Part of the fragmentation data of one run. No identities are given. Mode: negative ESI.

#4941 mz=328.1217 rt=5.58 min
(74.0246 140)
(85.0274 55)
(87.0580 73)
(88.0375 319)
(89.0225 55)
(130.0587 55)
(131.0445 1000)
(153.0327 55)
(175.0743 262)

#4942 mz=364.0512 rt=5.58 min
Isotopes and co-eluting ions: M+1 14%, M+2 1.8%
(78.9593 144)
(88.0415 192)
(130.0619 44)
(131.0461 49)
(138.9868 47)
(211.0020 1000)

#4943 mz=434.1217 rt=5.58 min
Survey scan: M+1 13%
(78.9580 49)
(88.0415 1000)
(130.0603 458)
(170.0465 91)
(199.0699 340)
(210.9958 415)
(241.0876 251)

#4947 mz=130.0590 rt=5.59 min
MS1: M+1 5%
(41.0150 916)
(88.0415 1000)

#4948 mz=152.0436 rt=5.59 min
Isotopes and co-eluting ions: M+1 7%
(41.0168 430)
(45.9897 59)
(86.0215 59)
(88.0401 1000)
(122.0332 59)
(128.0379 117)

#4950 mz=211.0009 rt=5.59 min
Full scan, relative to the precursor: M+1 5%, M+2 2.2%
(78.9605 1000)
(96.9707 203)
(138.9785 127)
(210.9979 70)

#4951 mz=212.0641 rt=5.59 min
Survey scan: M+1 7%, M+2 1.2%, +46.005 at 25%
(78.9568 46)
(88.0388 1000)

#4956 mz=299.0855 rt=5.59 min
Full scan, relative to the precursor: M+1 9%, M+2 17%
(88.0401 1000)
(130.0619 109)

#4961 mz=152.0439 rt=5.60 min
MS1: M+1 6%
(41.0141 1000)
(45.9955 200)
(86.0254 200)
(88.0441 400)

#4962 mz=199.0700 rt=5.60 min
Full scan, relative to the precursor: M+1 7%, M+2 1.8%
(88.0402 1000)

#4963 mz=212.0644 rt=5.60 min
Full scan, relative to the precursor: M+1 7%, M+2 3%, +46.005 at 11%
(88.0402 1000)

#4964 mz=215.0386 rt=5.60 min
(61.9877 1000)
(88.0388 722)

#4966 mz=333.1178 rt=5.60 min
(59.0161 64)
(78.9830 159)
(78.9905 64)
(88.0388 1000)
(101.0263 96)
(107.0524 64)
(130.0571 64)
(130.0683 64)
(149.0438 96)
(163.0437 96)
(180.0680 431)
(202.0549 96)

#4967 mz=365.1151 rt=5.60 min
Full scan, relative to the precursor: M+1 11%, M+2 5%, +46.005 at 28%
(88.0388 984)
(112.0496 88)
(130.0603 1000)
(152.0436 51)
(199.0699 64)
(241.0876 117)
(283.1181 64)

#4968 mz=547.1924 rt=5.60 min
(88.0388 361)
(112.0496 257)
(130.0635 867)
(152.0470 73)
(199.0699 146)
(223.0819 73)
(241.0920 674)
(265.1005 109)
(283.1134 1000)

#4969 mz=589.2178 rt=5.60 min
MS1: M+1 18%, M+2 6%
(88.0402 77)
(130.0587 237)
(241.0898 310)
(265.1050 65)
(283.1158 1000)

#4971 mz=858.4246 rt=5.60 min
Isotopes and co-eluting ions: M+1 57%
(283.1134 42)
(436.1740 32)
(784.3914 6)
(814.3807 17)
(828.4030 8)
(855.7047 6)
(858.4197 1000)

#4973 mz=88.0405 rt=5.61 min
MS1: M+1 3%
(45.0012 1000)
(71.0106 250)

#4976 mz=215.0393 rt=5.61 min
(61.9888 1000)
(88.0402 325)

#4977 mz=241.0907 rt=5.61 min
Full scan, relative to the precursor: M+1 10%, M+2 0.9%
(88.0402 1000)

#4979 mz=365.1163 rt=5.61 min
(88.0388 1000)
(112.0510 156)
(130.0619 599)
(152.0401 44)
(199.0699 126)
(241.0854 152)
(241.0985 164)
(283.1181 44)

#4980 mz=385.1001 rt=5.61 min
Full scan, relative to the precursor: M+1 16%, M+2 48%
(44.9975 42)
(72.9957 1000)
(74.0222 42)
(88.0388 233)
(112.0496 42)
(130.0619 233)
(152.0453 85)
(170.0355 42)
(199.0719 85)
(232.0648 42)
(241.0789 42)
(283.1205 42)

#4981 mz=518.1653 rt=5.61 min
(88.0375 302)
(130.0635 773)
(152.0488 79)
(212.0668 238)
(241.0942 487)
(265.0867 79)
(265.1028 119)
(283.1158 1000)
(284.1215 79)
(305.0911 79)

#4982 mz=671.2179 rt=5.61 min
(130.0619 174)
(212.0586 69)
(241.0789 52)
(241.0920 69)
(283.1111 1000)
(365.1070 69)
(436.1681 93)

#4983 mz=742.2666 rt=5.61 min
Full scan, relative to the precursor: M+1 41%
(88.0388 52)
(130.0635 133)
(283.1111 1000)
(436.1652 536)

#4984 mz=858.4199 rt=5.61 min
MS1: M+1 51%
(241.0964 6)
(283.1205 60)
(436.1798 17)
(784.3717 6)
(814.3486 7)
(814.3847 34)
(815.3875 6)
(828.4151 9)
(840.4050 6)
(855.7170 9)
(858.4279 1000)

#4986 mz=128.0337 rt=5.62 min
(88.0428 1000)

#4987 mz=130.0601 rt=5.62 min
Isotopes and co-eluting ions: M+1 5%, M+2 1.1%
(41.0150 1000)
(88.0401 902)

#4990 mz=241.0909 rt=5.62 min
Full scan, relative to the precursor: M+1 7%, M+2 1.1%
(88.0401 1000)
(130.0507 42)

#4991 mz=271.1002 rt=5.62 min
(74.0233 41)
(88.0388 1000)
(118.0521 50)

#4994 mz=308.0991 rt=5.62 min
(59.0172 58)
(88.0388 1000)
(109.0417 263)
(130.0587 153)
(137.0323 58)
(155.0470 690)

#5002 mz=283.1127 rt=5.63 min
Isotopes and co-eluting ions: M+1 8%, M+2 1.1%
(88.0401 1000)
(130.0603 58)

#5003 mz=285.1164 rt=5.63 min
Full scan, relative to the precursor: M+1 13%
(88.0401 1000)
(90.0449 58)
(130.0619 66)

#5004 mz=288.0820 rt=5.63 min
(75.0107 351)
(88.0388 50)
(117.0177 101)
(135.0280 1000)

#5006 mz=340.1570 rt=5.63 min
(88.0401 1000)
(112.0555 47)
(130.0619 131)
(145.0938 70)
(154.0565 70)
(187.1062 626)
(209.0897 47)

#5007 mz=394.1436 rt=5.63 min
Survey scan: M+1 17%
(88.0401 1000)
(112.0525 68)
(130.0587 876)
(152.0452 68)
(187.1062 68)
(199.0659 185)
(223.0755 46)
(223.0881 68)
(241.0068 46)
(241.0875 351)
(265.1049 91)
(283.1062 91)

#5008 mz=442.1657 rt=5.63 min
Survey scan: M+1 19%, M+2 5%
(71.0153 177)
(85.0299 78)
(88.0388 1000)
(89.0251 124)
(95.0103 41)
(113.0259 875)
(130.0619 606)
(161.0439 279)

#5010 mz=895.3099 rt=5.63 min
(130.0651 53)
(152.0470 79)
(241.0853 53)
(283.1157 1000)
(589.2251 326)
(895.3033 79)

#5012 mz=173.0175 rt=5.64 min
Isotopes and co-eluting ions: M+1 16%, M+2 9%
(61.9898 1000)
(136.9386 158)

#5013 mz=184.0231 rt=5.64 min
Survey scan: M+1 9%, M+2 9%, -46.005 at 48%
(72.9897 83)
(88.0388 1000)

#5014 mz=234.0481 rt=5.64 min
(41.0141 566)
(80.9191 226)
(86.0188 113)
(88.0388 1000)
(152.0418 113)

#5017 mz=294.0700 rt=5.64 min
(88.0401 1000)
(130.0651 145)

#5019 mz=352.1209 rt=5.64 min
(59.0140 43)
(88.0388 1000)
(112.0495 86)
(130.0603 350)
(147.0621 86)
(199.0699 86)
(219.1246 43)
(240.9937 43)
(241.0112 86)
(241.0766 43)

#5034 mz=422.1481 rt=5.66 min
(59.0150 156)
(74.0221 469)
(88.0375 391)
(112.0495 235)
(116.0469 469)
(119.0358 156)
(130.0571 616)
(199.0679 156)
(199.1076 479)
(227.0724 432)
(241.0897 235)
(269.1031 1000)
(283.1133 488)
(420.1915 391)

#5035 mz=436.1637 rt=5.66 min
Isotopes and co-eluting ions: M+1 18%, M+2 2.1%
(88.0388 935)
(112.0480 125)
(130.0619 1000)
(152.0418 88)
(199.0758 62)
(223.0776 91)
(241.0897 708)
(265.1141 98)
(283.1109 753)

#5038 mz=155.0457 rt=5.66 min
(40.0231 56)
(59.0205 811)
(66.0366 168)
(67.0326 112)
(68.0314 112)
(72.9970 302)
(76.9693 168)
(81.0481 373)
(81.0557 56)
(93.0469 1000)
(109.0417 278)
(136.9304 56)
(137.0390 56)

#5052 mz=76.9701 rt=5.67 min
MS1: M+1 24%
(59.9644 1000)

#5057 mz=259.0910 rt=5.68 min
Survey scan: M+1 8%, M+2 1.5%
(74.0246 1000)
(118.0506 952)

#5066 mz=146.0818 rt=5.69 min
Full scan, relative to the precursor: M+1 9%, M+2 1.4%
(74.0246 1000)

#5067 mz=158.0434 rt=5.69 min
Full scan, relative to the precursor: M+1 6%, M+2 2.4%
(59.0119 333)
(60.0167 1000)
(61.9888 1000)
(72.9946 333)
(74.0210 333)

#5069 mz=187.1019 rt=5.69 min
(57.0308 1000)
(59.0119 500)
(74.0222 500)
(75.0096 500)
(95.0446 500)
(97.0607 500)
(97.0690 500)
(123.0786 500)
(125.0962 1000)
(145.1008 1000)
(145.1076 500)

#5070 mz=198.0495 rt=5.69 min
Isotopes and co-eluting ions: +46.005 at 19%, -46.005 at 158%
(55.0314 41)
(74.0234 1000)

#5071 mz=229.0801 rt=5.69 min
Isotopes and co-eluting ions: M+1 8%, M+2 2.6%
(74.0259 1000)
(88.0389 56)
(118.0476 252)

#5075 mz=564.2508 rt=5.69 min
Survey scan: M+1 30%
(100.0219 127)
(118.0537 253)
(144.0465 190)
(175.0392 253)
(216.0655 190)
(247.0609 127)
(259.0884 783)
(260.0959 190)
(344.1186 253)
(388.1472 190)
(432.1632 253)
(476.1941 315)
(520.2143 1000)
(564.2427 661)

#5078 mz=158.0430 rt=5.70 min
(59.0119 500)
(60.0135 500)
(61.9899 1000)
(74.0222 1000)

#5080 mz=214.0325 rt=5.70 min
(41.0132 43)
(44.9985 86)
(72.9946 1000)
(74.0246 908)
(88.0389 43)
(118.0522 158)
(130.0492 64)

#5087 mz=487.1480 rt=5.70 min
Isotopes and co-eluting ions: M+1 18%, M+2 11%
(74.0234 750)
(113.0230 250)
(118.0476 1000)
(143.0381 250)
(157.0358 250)
(175.0522 500)
(175.0708 500)
(231.0836 250)
(247.0587 250)
(303.0454 250)
(337.0936 500)
(397.1096 250)
(443.1985 250)
(487.1509 1000)

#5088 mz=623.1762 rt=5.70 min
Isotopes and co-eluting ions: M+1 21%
(118.0492 142)
(259.0930 1000)
(260.0936 43)
(400.1254 71)

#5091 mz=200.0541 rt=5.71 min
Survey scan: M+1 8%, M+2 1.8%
(74.0246 1000)
(118.0507 219)

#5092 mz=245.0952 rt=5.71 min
(43.0002 85)
(72.0063 41)
(72.0266 107)
(74.0270 259)
(100.0219 1000)
(118.0491 54)
(144.0465 575)
(201.0715 41)
(245.0947 54)

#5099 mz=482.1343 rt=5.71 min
(74.0270 51)
(118.0491 1000)
(215.0628 68)
(259.0929 760)
(260.0981 51)
(281.0792 68)

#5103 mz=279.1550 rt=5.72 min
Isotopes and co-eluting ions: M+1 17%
(74.0258 1000)
(118.0552 574)
(121.0047 63)

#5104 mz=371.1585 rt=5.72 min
(59.0097 200)
(71.0118 400)
(74.0234 400)
(85.0197 200)
(88.0376 200)
(113.0260 800)
(114.0591 400)
(115.0517 400)
(118.0476 1000)
(145.0584 200)
(198.1136 200)
(230.0999 200)
(230.1212 400)
(255.1387 200)

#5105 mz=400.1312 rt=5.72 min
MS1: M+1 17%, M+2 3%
(74.0234 87)
(118.0507 1000)
(215.0669 57)
(259.0906 397)

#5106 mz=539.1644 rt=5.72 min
(74.0234 65)
(118.0491 1000)
(215.0608 65)
(257.0838 97)
(259.0883 558)

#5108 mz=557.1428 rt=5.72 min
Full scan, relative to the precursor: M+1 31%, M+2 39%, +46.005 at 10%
(74.0246 42)
(118.0491 197)
(215.0628 42)
(259.0861 1000)
(260.0935 42)

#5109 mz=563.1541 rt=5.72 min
(118.0507 299)
(215.0546 45)
(259.0861 1000)
(281.0792 45)
(290.0330 45)
(334.0613 89)
(378.0839 111)
(406.1911 45)
(422.1008 111)
(519.1123 45)

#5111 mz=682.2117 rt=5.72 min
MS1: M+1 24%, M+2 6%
(118.0537 45)
(259.0906 1000)
(400.1281 181)
(572.1168 42)

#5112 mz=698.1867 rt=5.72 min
(259.0906 1000)
(400.1337 131)

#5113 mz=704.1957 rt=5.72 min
(118.0522 55)
(259.0906 1000)
(400.1281 110)
(422.1181 137)
(519.1219 82)
(563.1450 82)
(563.1683 82)
(660.1456 55)
(660.1817 55)
(704.2056 82)

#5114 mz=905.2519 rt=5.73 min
(259.0906 1000)
(341.0807 191)
(400.1168 255)
(400.1253 318)
(482.1179 127)
(482.1519 127)
(541.1661 255)
(607.1474 127)
(623.1573 644)
(623.1819 253)
(682.2124 446)
(786.1953 191)
(845.2191 426)
(905.2498 191)

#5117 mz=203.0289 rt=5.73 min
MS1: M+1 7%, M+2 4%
(61.9888 1000)
(74.0222 165)
(118.0491 42)

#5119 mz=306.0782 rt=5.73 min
(57.0339 43)
(59.0140 85)
(73.0246 43)
(74.0198 43)
(75.0120 276)
(99.0042 43)
(111.0049 43)
(111.0108 43)
(118.0491 43)
(125.0977 43)
(129.0193 85)
(147.0316 213)
(165.0414 1000)

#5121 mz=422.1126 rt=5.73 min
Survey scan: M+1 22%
(74.0270 252)
(99.0098 151)
(110.9857 201)
(118.0491 1000)
(123.0193 265)
(140.0341 151)
(173.0889 151)
(182.0647 151)
(190.9955 101)
(237.0424 252)
(259.0815 313)
(281.0721 201)
(288.0239 151)
(290.0234 151)

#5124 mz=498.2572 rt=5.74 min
(74.0210 69)
(88.0389 69)
(118.0537 346)
(132.0340 208)
(186.0776 139)
(259.0905 853)
(314.1451 403)
(354.1000 139)
(382.2481 566)
(383.2295 414)
(429.1682 277)
(473.1814 208)
(473.2059 208)
(498.2508 1000)

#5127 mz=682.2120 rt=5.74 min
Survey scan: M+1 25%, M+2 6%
(118.0506 53)
(259.0883 1000)
(328.0481 46)
(400.1308 167)
(595.1273 115)

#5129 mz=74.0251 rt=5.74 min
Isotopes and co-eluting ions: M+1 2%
(74.0210 1000)

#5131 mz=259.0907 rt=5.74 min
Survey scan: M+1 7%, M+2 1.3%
(74.0246 1000)
(118.0506 875)

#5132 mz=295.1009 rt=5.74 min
(74.0234 552)
(118.0491 1000)
(154.0601 73)

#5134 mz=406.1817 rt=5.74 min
(40.0213 47)
(59.0118 126)
(72.0815 47)
(89.0212 47)
(100.0415 309)
(100.0767 47)
(101.0221 78)
(118.0491 63)
(119.0343 78)
(141.1053 155)
(185.0880 1000)
(406.1825 277)

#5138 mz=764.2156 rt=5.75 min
(118.0506 57)
(134.0486 369)
(259.0905 1000)
(260.0889 57)
(328.0404 188)
(346.0526 57)
(400.1139 57)
(400.1308 75)
(460.0782 75)
(482.1208 75)
(541.1659 118)
(595.1273 660)
(596.1390 57)
(682.1975 57)

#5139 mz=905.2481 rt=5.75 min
(118.0476 103)
(259.0860 1000)
(341.0858 206)
(400.1280 322)
(460.0903 103)
(482.1147 154)
(482.1455 103)
(541.1267 103)
(541.1627 154)
(595.1581 257)
(623.1783 444)
(682.2012 206)
(845.2188 279)
(845.2433 154)

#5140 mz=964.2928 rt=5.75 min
(259.0928 581)
(341.0858 68)
(400.1308 553)
(541.1594 272)
(541.1953 68)
(595.1307 136)
(623.1467 68)
(682.2012 1000)
(683.2108 136)
(823.1943 68)
(823.2266 68)
(823.2750 136)
(845.2025 204)
(964.2960 338)

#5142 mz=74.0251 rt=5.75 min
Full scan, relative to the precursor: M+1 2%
(45.0022 1000)

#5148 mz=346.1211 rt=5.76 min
(74.0222 161)
(76.0242 80)
(99.0588 161)
(104.0413 161)
(113.0230 161)
(118.0507 241)
(127.0525 161)
(128.0332 241)
(131.0430 709)
(159.0921 241)
(161.0565 1000)
(175.0708 241)
(203.0789 402)
(205.0842 503)

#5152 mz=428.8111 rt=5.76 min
(73.0330 114)
(74.0258 228)
(113.0215 228)
(117.0148 228)
(118.0491 1000)
(145.0957 114)
(161.0405 114)
(394.1888 114)

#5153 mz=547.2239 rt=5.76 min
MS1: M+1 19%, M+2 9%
(118.0476 129)
(119.0344 43)
(185.0727 43)
(185.0918 216)
(259.0838 43)
(267.1017 86)
(308.1250 129)
(406.1855 1000)
(407.1886 86)
(428.1589 86)
(429.1684 43)

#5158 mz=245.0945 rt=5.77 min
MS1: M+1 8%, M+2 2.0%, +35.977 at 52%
(42.9993 124)
(72.0099 62)
(72.0278 85)
(78.9581 963)
(96.9707 56)
(100.0191 1000)
(144.0465 507)
(152.9946 459)
(171.0044 268)

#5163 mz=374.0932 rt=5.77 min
(61.9888 1000)
(113.0275 47)
(118.0507 47)
(182.0534 47)

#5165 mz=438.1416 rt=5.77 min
(74.0234 184)
(85.0262 73)
(113.0215 147)
(118.0491 1000)
(119.0482 73)
(123.0147 73)
(127.0462 73)
(237.0425 73)
(253.0601 73)
(259.0816 73)
(281.0793 73)
(297.0506 110)
(438.1397 110)

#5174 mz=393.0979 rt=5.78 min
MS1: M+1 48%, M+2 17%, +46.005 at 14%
(59.0118 250)
(71.0129 250)
(74.9900 250)
(78.9568 250)
(80.9204 750)
(84.0443 1000)
(89.0251 750)
(110.0270 250)
(110.0359 250)
(110.9827 500)
(118.0475 500)
(123.0084 500)
(152.9893 500)
(162.0334 500)

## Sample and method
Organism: Homo sapiens
MS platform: ABI Sciex 6600 TripleTOF
Genotype: wild type
Strain: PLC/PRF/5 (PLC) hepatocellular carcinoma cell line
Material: Cultured cells
Run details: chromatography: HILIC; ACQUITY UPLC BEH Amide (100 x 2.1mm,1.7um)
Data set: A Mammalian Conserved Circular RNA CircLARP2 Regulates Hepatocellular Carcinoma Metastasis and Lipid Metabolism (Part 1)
